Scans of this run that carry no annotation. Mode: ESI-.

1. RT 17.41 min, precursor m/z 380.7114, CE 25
126.903 → 100; 380.711 → 62

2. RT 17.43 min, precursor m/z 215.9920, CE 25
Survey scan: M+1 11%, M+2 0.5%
125.871 → 2; 144.007 → 2; 157.861 → 2; 215.993 → 100

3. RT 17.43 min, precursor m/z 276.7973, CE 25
126.903 → 38; 276.797 → 100

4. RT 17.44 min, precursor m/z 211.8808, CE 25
126.903 → 100; 211.881 → 22

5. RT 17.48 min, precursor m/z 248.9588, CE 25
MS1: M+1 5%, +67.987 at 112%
112.984 → 100

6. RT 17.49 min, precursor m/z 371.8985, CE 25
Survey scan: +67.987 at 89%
126.902 → 52; 179.796 → 40; 235.924 → 100

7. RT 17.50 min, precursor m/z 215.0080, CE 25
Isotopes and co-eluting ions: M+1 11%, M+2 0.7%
214.960 → 1; 214.969 → 1; 215.008 → 100; 215.047 → 1; 215.057 → 1

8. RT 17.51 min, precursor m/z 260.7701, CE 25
125.096 → 8; 126.903 → 100; 187.096 → 22; 260.770 → 83

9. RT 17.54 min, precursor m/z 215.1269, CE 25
214.960 → 1; 215.008 → 100; 215.047 → 1; 215.057 → 1; 215.126 → 1

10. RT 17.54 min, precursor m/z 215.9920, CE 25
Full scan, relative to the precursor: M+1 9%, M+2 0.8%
125.872 → 2; 144.007 → 2; 157.861 → 2; 215.992 → 100

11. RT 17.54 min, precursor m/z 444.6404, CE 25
126.903 → 44; 444.640 → 100

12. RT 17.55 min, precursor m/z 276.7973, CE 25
126.903 → 39; 276.797 → 100

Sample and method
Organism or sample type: Mus musculus
Mass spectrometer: Thermo Q Exactive Plus Orbitrap
Run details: method: negative mode, reversed phase C18; genotype: wild type; material: liver; treatment: normal diet; time: 16 weeks; chromatography: Reversed phase; ACQUITY UPLC CSH C18 (100 x 2.1mm,1.7um)
Project: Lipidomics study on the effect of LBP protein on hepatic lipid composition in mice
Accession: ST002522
